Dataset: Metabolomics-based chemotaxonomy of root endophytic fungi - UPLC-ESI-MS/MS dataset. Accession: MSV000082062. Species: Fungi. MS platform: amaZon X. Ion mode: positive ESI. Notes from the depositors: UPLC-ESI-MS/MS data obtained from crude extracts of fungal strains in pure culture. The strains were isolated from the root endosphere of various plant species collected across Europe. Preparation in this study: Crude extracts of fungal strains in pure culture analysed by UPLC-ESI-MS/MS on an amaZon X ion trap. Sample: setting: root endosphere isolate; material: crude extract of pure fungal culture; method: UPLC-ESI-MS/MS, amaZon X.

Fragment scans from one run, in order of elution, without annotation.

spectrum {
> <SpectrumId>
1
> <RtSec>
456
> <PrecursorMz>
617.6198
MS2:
181.157(7)
209.130(20)
210.127(3)
294.145(7)
296.140(6)
322.153(100)
323.139(20)
341.023(5)
393.196(31)
394.247(6)
409.219(21)
420.792(6)
421.217(99)
422.202(12)
573.029(4)
584.992(4)
586.971(8)
599.286(4)
}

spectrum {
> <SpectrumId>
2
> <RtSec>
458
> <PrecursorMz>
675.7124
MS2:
500.357(4)
528.300(5)
534.311(4)
585.314(25)
586.283(9)
603.336(8)
613.348(13)
614.338(4)
629.339(10)
630.401(6)
631.286(100)
632.294(36)
633.317(5)
639.303(9)
647.371(11)
648.317(5)
657.322(72)
658.323(28)
}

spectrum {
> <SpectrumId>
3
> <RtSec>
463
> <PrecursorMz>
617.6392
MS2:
181.097(7)
209.112(19)
296.198(9)
297.200(4)
322.137(99)
323.162(13)
392.778(4)
393.214(42)
394.211(6)
409.212(18)
420.777(6)
421.175(100)
422.136(14)
504.219(5)
554.936(8)
573.011(4)
587.000(18)
604.067(6)
}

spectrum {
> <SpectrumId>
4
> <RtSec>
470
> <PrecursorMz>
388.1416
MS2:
275.342(2)
314.261(13)
315.214(3)
326.306(3)
334.324(3)
340.289(8)
341.275(3)
350.304(4)
352.319(100)
353.314(28)
368.334(24)
369.330(9)
370.284(74)
371.308(16)
}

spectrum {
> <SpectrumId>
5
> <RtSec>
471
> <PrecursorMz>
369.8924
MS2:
275.250(2)
292.230(3)
296.210(2)
308.216(3)
309.262(2)
310.308(3)
334.286(9)
335.369(3)
340.323(30)
341.337(6)
350.298(91)
351.287(21)
352.271(100)
353.281(19)
}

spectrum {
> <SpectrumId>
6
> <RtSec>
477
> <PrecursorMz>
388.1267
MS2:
119.113(2)
161.076(2)
175.197(2)
203.169(11)
204.198(3)
296.265(2)
314.257(8)
326.377(4)
334.324(5)
335.336(3)
342.296(3)
350.307(4)
352.327(100)
353.298(23)
368.293(30)
369.329(9)
370.299(82)
371.309(12)
}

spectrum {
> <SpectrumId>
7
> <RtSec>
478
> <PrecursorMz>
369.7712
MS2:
277.240(2)
291.281(3)
308.271(5)
309.327(3)
310.310(3)
326.340(2)
334.323(3)
350.282(100)
351.293(26)
352.270(41)
}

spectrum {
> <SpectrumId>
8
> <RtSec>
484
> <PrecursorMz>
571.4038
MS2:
511.000(27)
512.034(10)
513.032(4)
538.995(15)
539.986(6)
540.942(6)
555.995(100)
556.964(25)
557.940(6)
}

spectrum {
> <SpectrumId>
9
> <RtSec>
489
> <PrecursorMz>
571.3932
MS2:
484.037(2)
496.976(3)
511.020(33)
511.988(12)
513.004(5)
528.064(3)
538.990(16)
540.009(6)
541.010(10)
542.024(2)
555.991(100)
556.948(29)
557.958(8)
}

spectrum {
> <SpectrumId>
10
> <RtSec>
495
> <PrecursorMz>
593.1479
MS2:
533.963(4)
538.324(4)
542.953(10)
544.006(5)
546.965(9)
547.908(4)
556.209(7)
560.990(9)
561.964(5)
562.888(8)
564.967(12)
574.215(4)
574.981(14)
576.004(5)
576.961(11)
577.941(100)
578.934(25)
579.961(6)
}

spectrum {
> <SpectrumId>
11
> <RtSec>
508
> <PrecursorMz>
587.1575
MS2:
270.028(3)
284.982(5)
302.970(19)
304.031(2)
313.004(5)
331.008(100)
332.034(12)
333.032(3)
522.930(7)
527.017(66)
527.982(22)
554.957(98)
555.944(29)
556.996(6)
558.962(2)
568.973(2)
570.951(5)
}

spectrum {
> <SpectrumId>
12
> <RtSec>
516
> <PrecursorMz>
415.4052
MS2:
117.139(2)
119.140(100)
120.081(7)
127.067(5)
133.103(13)
171.178(2)
247.110(6)
259.075(3)
277.069(11)
295.112(26)
296.158(2)
396.340(4)
397.158(12)
}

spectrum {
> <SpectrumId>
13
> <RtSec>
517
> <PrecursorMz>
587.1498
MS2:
303.011(11)
312.943(6)
330.997(63)
332.040(8)
512.031(7)
526.969(49)
527.951(20)
529.020(7)
531.007(34)
554.963(100)
555.979(41)
557.022(8)
558.997(14)
567.241(10)
569.030(13)
570.965(45)
571.971(26)
572.974(11)
}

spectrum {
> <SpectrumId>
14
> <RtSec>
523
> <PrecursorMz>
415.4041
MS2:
119.137(100)
120.075(9)
127.090(9)
133.050(19)
151.067(3)
247.038(6)
259.033(5)
277.059(9)
279.037(6)
295.053(33)
296.116(6)
371.146(4)
395.259(4)
396.348(18)
397.178(18)
398.225(7)
399.229(4)
404.462(3)
}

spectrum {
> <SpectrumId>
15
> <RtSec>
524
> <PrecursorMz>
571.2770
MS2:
511.034(27)
511.975(8)
512.961(3)
522.007(3)
523.026(4)
525.092(5)
538.994(28)
539.990(13)
540.977(29)
541.985(7)
553.016(19)
554.012(6)
555.041(53)
555.991(100)
556.957(29)
557.984(10)
}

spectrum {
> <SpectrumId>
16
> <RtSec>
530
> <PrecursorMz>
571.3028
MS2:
495.938(2)
511.017(33)
511.994(7)
512.999(2)
525.057(6)
525.982(4)
527.023(3)
539.002(31)
539.972(10)
540.958(22)
541.966(6)
542.955(2)
553.034(15)
553.987(7)
555.054(28)
555.986(100)
556.971(33)
557.971(10)
}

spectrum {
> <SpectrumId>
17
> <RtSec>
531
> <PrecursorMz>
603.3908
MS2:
245.013(11)
261.014(17)
273.013(13)
291.004(4)
498.980(6)
515.034(8)
530.961(6)
533.054(5)
541.020(9)
561.013(4)
568.266(3)
571.004(100)
572.026(41)
573.010(25)
574.936(14)
585.018(20)
586.020(8)
586.989(20)
}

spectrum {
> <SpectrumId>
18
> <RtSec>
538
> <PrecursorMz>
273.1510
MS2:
144.175(41)
149.084(18)
158.195(20)
175.199(22)
179.167(21)
184.967(17)
190.082(51)
205.147(20)
215.010(21)
217.198(34)
226.039(61)
235.186(81)
237.078(18)
243.027(53)
253.189(41)
254.047(100)
254.268(22)
255.102(51)
}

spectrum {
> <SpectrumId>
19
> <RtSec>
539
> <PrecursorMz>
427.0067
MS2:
147.083(3)
173.125(29)
174.110(18)
175.091(3)
243.185(3)
244.175(4)
245.172(100)
246.163(14)
297.202(4)
}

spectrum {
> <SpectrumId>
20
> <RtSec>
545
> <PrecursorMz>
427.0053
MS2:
159.081(5)
160.171(5)
161.066(4)
173.130(36)
174.099(12)
231.153(19)
232.117(4)
243.136(5)
244.136(4)
245.172(100)
246.221(12)
269.100(3)
283.115(3)
297.204(4)
407.244(10)
408.206(10)
409.233(15)
410.297(10)
}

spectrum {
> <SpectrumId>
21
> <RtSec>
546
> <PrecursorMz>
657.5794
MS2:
214.092(12)
232.134(26)
339.321(15)
357.192(12)
381.189(12)
398.299(16)
426.313(19)
493.388(12)
511.290(25)
512.282(13)
529.305(17)
531.230(24)
622.271(32)
638.389(47)
639.354(82)
640.039(20)
640.325(100)
641.349(35)
}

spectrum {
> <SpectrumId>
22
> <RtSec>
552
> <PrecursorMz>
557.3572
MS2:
511.021(3)
513.115(4)
514.082(3)
525.031(47)
526.026(30)
526.982(10)
539.019(100)
539.989(24)
541.009(10)
}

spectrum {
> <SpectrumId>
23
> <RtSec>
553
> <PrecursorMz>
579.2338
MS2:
531.009(15)
531.989(5)
546.983(6)
547.995(100)
548.985(54)
550.010(11)
560.966(9)
}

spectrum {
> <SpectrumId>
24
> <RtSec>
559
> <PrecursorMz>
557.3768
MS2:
273.022(8)
287.060(12)
511.024(4)
513.101(7)
514.093(3)
524.012(3)
525.038(41)
526.043(40)
527.019(10)
528.031(2)
539.038(100)
539.997(34)
540.969(7)
}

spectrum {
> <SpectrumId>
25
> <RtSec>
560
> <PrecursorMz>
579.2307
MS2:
295.061(3)
531.027(15)
532.016(8)
547.087(7)
548.029(100)
548.986(59)
549.966(13)
560.977(8)
561.976(3)
}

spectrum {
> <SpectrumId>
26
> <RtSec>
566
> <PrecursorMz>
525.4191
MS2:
469.037(2)
479.007(6)
480.014(3)
496.016(12)
497.000(9)
507.067(3)
509.981(100)
510.978(30)
512.010(5)
}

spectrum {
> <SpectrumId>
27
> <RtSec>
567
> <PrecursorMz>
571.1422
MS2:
511.003(4)
525.052(5)
526.029(2)
527.096(2)
539.005(33)
539.988(28)
541.014(13)
542.029(3)
553.000(100)
553.989(33)
555.000(13)
555.963(19)
557.031(5)
}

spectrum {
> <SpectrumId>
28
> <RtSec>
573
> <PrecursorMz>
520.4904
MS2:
184.059(100)
185.035(7)
502.288(95)
503.295(19)
504.260(3)
}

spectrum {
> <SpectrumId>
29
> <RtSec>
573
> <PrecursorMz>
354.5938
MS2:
277.264(2)
284.357(3)
294.337(47)
295.315(11)
312.297(3)
335.785(2)
336.325(100)
337.347(24)
}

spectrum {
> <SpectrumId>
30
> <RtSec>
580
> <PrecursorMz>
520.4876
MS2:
184.076(71)
185.050(6)
272.040(15)
404.431(5)
431.095(9)
432.062(7)
449.024(15)
473.076(9)
474.092(7)
478.078(7)
487.028(28)
488.072(6)
491.024(8)
501.029(83)
502.303(100)
503.277(33)
503.840(5)
504.309(14)
}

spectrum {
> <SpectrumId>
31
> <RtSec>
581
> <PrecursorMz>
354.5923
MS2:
175.068(2)
294.320(38)
295.323(7)
312.338(4)
334.770(4)
335.236(3)
335.934(4)
336.296(100)
337.344(20)
}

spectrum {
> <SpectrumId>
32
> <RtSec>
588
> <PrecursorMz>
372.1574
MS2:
268.211(4)
310.279(6)
324.169(2)
352.296(100)
353.300(24)
354.300(62)
355.323(9)
}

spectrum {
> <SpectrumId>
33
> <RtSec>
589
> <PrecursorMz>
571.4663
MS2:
467.210(3)
511.021(18)
512.040(3)
527.065(9)
528.057(5)
539.024(39)
540.053(40)
541.019(15)
542.038(7)
552.282(3)
552.588(3)
553.040(100)
554.079(28)
555.071(19)
555.365(10)
555.973(49)
557.009(10)
557.907(3)
}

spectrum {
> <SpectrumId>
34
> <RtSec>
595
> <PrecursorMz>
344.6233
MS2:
102.120(39)
120.124(100)
164.053(4)
240.141(3)
245.034(9)
266.288(4)
268.169(3)
282.333(3)
284.147(3)
300.308(93)
300.795(3)
301.361(23)
306.022(5)
307.115(4)
326.186(8)
327.082(7)
328.105(6)
333.741(5)
}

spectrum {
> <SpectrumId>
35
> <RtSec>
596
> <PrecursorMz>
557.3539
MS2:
285.983(4)
511.035(4)
513.073(8)
514.113(3)
525.039(43)
526.020(38)
527.038(12)
538.207(3)
539.020(100)
540.024(34)
541.036(10)
}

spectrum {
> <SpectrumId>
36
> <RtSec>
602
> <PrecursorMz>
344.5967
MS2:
103.053(12)
120.154(63)
184.161(16)
186.204(21)
240.211(33)
241.068(23)
243.050(14)
244.871(34)
282.344(24)
285.246(12)
286.266(21)
300.352(100)
301.318(12)
308.272(40)
325.210(33)
326.314(77)
327.238(18)
328.366(21)
}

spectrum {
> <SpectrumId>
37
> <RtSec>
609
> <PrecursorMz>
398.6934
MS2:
128.074(3)
199.041(3)
296.324(12)
299.118(3)
338.349(93)
339.343(18)
340.314(4)
352.334(2)
368.300(3)
380.350(100)
381.358(25)
}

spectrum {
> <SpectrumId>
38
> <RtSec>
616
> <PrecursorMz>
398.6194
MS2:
128.134(3)
199.068(15)
235.175(6)
253.168(8)
277.126(3)
296.343(10)
299.087(17)
301.154(4)
331.152(9)
338.347(93)
339.303(20)
340.416(3)
343.068(8)
368.345(4)
379.255(7)
380.350(100)
381.343(26)
382.323(7)
}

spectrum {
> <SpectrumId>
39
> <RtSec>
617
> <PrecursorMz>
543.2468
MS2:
243.049(15)
271.153(3)
272.001(100)
273.020(9)
274.059(4)
285.032(3)
371.320(3)
409.327(3)
494.100(6)
497.016(6)
498.229(3)
504.366(2)
510.996(7)
512.060(8)
524.079(8)
525.063(84)
526.049(33)
527.015(10)
}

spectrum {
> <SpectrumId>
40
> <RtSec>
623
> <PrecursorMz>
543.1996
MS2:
243.013(15)
258.005(2)
271.050(6)
272.054(100)
273.068(15)
485.160(3)
494.010(5)
495.091(3)
497.017(10)
498.002(5)
510.103(4)
511.038(13)
512.095(4)
524.013(7)
524.381(6)
525.045(84)
526.038(36)
526.971(10)
}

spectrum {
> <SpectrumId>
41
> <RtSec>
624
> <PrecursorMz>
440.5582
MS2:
144.076(3)
162.057(6)
296.329(8)
297.273(2)
312.376(3)
376.375(6)
377.392(3)
380.302(2)
386.297(6)
387.293(3)
395.456(3)
404.368(14)
405.303(4)
406.365(2)
421.292(3)
422.355(100)
423.357(24)
424.414(4)
}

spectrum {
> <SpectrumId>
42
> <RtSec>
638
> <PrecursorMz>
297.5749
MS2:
111.105(28)
153.005(38)
163.177(16)
167.149(40)
169.084(23)
204.977(30)
214.272(26)
233.272(11)
239.084(33)
254.207(13)
260.272(19)
260.804(14)
263.032(11)
263.244(25)
268.212(31)
277.154(9)
278.215(19)
279.183(100)
}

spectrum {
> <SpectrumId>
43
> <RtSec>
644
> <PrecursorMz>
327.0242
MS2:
184.199(6)
187.230(15)
310.352(100)
}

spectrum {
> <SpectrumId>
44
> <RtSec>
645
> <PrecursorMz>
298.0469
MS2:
112.960(20)
121.137(2)
139.175(48)
139.959(13)
147.115(65)
165.048(4)
179.110(7)
181.928(21)
183.061(36)
185.935(26)
238.084(35)
248.022(33)
254.241(31)
275.705(5)
278.348(20)
279.139(100)
279.258(18)
280.178(37)
}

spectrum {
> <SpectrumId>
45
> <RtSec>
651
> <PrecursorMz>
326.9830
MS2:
186.225(100)
310.344(60)
}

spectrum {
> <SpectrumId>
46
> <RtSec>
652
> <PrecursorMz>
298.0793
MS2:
111.102(42)
128.991(13)
141.164(19)
149.177(20)
170.928(17)
182.991(17)
186.017(22)
210.929(12)
214.022(25)
233.240(11)
261.085(18)
269.223(39)
273.742(35)
278.205(42)
279.141(100)
279.329(14)
281.143(36)
291.803(17)
}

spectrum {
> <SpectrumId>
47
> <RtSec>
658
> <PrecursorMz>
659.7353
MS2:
214.124(9)
215.031(11)
232.109(34)
283.053(16)
301.168(9)
303.289(39)
304.260(13)
359.268(11)
377.215(22)
378.241(9)
400.239(11)
428.234(14)
495.297(15)
513.268(15)
615.354(11)
641.429(49)
642.285(100)
643.335(37)
}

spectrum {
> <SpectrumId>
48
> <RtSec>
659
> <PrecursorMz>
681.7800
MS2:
278.155(8)
351.067(9)
360.267(7)
405.122(9)
491.318(8)
534.256(14)
535.351(30)
536.392(20)
553.329(79)
554.375(33)
555.363(42)
594.263(11)
636.334(100)
637.325(49)
638.376(49)
664.332(93)
665.371(23)
666.298(30)
}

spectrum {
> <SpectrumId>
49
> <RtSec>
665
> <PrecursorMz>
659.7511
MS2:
214.102(9)
215.050(8)
232.061(23)
233.162(8)
283.089(15)
303.302(49)
341.272(9)
359.284(14)
377.252(17)
428.259(20)
429.385(8)
495.419(10)
513.330(18)
624.373(11)
641.361(69)
642.314(100)
643.299(33)
644.325(14)
}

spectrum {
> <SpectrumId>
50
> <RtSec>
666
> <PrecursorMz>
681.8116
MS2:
360.193(13)
390.178(9)
405.168(14)
470.310(9)
535.326(54)
536.301(24)
537.311(17)
553.328(78)
554.339(25)
555.315(57)
566.306(11)
636.310(100)
637.375(42)
638.375(63)
653.408(9)
664.310(90)
665.333(27)
666.326(29)
}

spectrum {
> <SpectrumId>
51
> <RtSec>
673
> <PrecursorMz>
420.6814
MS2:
124.043(100)
125.005(7)
140.040(17)
147.115(8)
229.209(7)
239.047(14)
275.246(6)
296.332(16)
322.209(6)
329.305(5)
333.141(5)
341.147(11)
374.297(16)
376.289(6)
385.147(7)
401.835(7)
402.322(15)
403.217(15)
}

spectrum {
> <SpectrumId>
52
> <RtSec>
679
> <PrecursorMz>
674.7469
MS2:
247.095(69)
298.124(12)
303.289(64)
304.276(19)
359.264(21)
377.311(25)
400.327(19)
410.260(12)
428.311(42)
495.332(21)
496.352(12)
513.316(65)
514.325(18)
515.274(11)
520.318(18)
628.355(12)
656.362(100)
657.304(31)
}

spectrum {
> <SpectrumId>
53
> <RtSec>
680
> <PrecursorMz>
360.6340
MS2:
147.133(4)
204.084(3)
236.147(2)
247.029(5)
249.193(3)
268.323(100)
269.302(22)
273.084(3)
298.084(3)
337.210(4)
340.813(2)
341.419(27)
342.285(5)
346.053(4)
349.652(3)
350.086(4)
353.713(2)
356.772(4)
}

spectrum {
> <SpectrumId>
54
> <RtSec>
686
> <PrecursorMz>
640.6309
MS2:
185.929(6)
196.109(100)
197.056(4)
214.124(42)
215.115(8)
268.205(6)
314.150(4)
414.091(3)
427.285(24)
427.997(5)
428.240(12)
429.138(3)
444.926(4)
527.301(40)
528.263(16)
612.208(10)
612.447(2)
613.169(6)
}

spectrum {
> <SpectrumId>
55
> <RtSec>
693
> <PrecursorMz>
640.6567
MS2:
186.110(5)
196.136(100)
197.165(10)
214.105(54)
215.126(6)
314.153(8)
427.223(23)
428.212(13)
444.656(2)
445.106(5)
527.235(34)
528.270(10)
529.247(3)
604.397(3)
612.020(5)
612.242(12)
613.263(6)
622.292(4)
}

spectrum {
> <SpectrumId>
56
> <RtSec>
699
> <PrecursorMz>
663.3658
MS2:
218.106(8)
236.111(3)
336.159(78)
337.157(14)
338.148(5)
354.162(8)
355.202(3)
449.206(37)
450.200(7)
535.281(3)
543.314(3)
549.240(100)
550.261(26)
551.250(6)
552.352(3)
607.347(3)
643.236(2)
644.336(4)
}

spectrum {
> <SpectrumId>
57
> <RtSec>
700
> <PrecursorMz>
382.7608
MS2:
296.323(27)
297.308(3)
363.298(2)
364.350(100)
365.361(24)
366.255(4)
}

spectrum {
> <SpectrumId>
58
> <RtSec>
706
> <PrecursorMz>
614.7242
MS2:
177.094(2)
221.095(2)
265.091(3)
271.193(4)
309.206(3)
315.188(9)
316.184(2)
371.168(2)
415.214(21)
416.165(5)
509.224(2)
553.360(3)
596.698(4)
597.342(100)
598.333(18)
599.254(5)
}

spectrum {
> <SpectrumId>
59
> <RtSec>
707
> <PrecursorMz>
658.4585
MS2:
220.984(2)
271.114(4)
272.163(2)
309.058(2)
315.186(4)
353.187(2)
415.133(3)
459.223(21)
465.332(2)
541.261(2)
553.228(3)
597.140(3)
640.312(100)
641.319(79)
642.323(16)
}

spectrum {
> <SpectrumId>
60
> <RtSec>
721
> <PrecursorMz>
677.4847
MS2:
218.085(8)
232.118(6)
236.123(5)
336.154(57)
337.173(12)
350.161(38)
351.160(10)
354.102(5)
355.152(3)
449.221(10)
450.289(4)
463.244(24)
464.194(6)
549.216(44)
550.263(17)
563.271(100)
564.226(25)
565.195(4)
}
